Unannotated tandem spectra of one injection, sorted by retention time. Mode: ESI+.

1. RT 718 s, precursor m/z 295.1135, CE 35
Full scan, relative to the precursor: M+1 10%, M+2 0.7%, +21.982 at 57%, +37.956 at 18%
(148.059 1.00)
(249.084 0.95)
(250.127 0.14)

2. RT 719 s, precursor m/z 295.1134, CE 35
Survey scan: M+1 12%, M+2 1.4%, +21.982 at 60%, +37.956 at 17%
(148.071 0.89)
(249.073 1.00)
(250.032 0.13)

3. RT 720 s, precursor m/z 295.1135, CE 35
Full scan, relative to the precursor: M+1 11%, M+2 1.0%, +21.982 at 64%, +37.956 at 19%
(148.040 0.82)
(249.041 1.00)
(250.054 0.14)

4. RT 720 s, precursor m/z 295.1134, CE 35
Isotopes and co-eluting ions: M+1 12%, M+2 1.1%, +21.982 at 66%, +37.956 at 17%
(148.039 0.78)
(249.045 1.00)
(250.089 0.15)

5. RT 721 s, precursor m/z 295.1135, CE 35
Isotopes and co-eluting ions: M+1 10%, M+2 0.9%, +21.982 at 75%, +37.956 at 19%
(148.098 0.59)
(249.094 1.00)
(250.051 0.15)

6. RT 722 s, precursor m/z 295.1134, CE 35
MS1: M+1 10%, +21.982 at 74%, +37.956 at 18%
(148.019 0.60)
(249.046 1.00)
(250.096 0.13)

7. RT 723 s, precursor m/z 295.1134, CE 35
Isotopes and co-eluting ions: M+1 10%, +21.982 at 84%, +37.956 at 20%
(148.047 0.48)
(249.044 1.00)
(250.043 0.14)

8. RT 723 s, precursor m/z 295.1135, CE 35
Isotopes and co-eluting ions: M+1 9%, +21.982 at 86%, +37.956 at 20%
(148.054 0.38)
(249.077 1.00)
(250.167 0.15)

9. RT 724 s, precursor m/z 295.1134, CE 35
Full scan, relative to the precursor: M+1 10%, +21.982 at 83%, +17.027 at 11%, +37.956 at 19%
(148.147 0.33)
(249.048 1.00)
(250.043 0.13)

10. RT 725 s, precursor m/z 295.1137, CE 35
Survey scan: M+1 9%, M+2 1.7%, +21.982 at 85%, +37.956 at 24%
(148.040 0.24)
(249.059 1.00)
(250.133 0.13)

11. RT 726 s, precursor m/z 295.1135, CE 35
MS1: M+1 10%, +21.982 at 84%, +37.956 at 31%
(148.050 0.23)
(249.052 1.00)
(250.070 0.13)

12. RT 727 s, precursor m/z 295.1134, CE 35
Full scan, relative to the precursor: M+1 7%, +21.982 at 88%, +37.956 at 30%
(148.106 0.30)
(249.092 1.00)
(250.093 0.14)

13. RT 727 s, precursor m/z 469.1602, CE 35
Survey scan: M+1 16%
(321.066 0.11)
(322.145 1.00)
(396.141 0.06)
(449.881 0.15)
(451.015 0.04)

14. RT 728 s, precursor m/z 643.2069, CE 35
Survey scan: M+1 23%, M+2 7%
(193.116 0.07)
(322.123 1.00)

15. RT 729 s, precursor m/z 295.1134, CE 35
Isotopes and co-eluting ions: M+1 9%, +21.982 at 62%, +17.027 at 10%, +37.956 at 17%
(148.100 0.58)
(249.051 1.00)
(250.093 0.14)

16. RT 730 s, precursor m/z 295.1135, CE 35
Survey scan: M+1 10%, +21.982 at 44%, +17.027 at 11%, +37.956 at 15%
(148.047 0.69)
(249.065 1.00)
(250.045 0.14)

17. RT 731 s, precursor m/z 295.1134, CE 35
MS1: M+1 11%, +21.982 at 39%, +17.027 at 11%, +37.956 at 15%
(148.049 1.00)
(249.056 0.92)
(250.075 0.12)

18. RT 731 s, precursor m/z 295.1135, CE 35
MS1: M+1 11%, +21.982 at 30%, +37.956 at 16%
(148.135 1.00)
(249.086 0.56)
(250.221 0.09)

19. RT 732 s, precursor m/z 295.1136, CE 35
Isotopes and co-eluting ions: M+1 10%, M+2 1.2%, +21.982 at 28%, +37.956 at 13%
(130.062 0.04)
(148.142 1.00)
(249.070 0.41)
(250.160 0.06)

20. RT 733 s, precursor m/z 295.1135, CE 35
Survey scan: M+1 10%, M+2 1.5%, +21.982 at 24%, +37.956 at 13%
(129.987 0.04)
(148.063 1.00)
(249.073 0.29)
(250.121 0.05)

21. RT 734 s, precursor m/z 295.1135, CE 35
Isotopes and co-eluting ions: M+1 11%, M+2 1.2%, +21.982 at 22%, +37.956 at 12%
(130.130 0.04)
(148.017 1.00)
(249.030 0.22)

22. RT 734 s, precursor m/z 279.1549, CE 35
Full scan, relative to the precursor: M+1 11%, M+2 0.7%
(86.124 0.07)
(130.076 0.05)
(132.092 0.82)
(148.049 1.00)

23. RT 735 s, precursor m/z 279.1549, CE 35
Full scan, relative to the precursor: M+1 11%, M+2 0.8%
(130.073 0.04)
(132.081 0.80)
(148.131 1.00)

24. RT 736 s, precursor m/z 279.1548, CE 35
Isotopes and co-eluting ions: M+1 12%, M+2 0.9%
(86.093 0.06)
(132.096 0.82)
(148.141 1.00)

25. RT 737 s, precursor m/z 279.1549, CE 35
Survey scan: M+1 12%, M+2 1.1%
(129.998 0.05)
(132.120 0.85)
(148.033 1.00)

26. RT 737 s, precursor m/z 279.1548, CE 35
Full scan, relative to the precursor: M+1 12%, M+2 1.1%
(86.137 0.06)
(130.099 0.05)
(132.164 0.82)
(148.144 1.00)

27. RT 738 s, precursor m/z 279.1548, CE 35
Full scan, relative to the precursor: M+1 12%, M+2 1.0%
(86.090 0.07)
(130.099 0.04)
(132.120 0.84)
(148.030 1.00)

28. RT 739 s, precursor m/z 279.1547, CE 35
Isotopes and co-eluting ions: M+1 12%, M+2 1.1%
(130.095 0.06)
(132.118 0.83)
(148.025 1.00)

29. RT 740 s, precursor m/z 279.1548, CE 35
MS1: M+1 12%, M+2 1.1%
(129.988 0.05)
(132.098 0.82)
(148.067 1.00)

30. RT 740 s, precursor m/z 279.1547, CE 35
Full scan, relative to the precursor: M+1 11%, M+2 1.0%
(130.083 0.05)
(132.093 0.80)
(148.057 1.00)

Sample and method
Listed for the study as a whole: Lotus japonicus, blank sample
Acquired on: LTQ-FT (Thermo Fisher Scientific)
Sample: tissue: flower; ecotype: MG-20; organism: Lotus japonicus
Data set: Lotus japonicus flower metabolite analysis
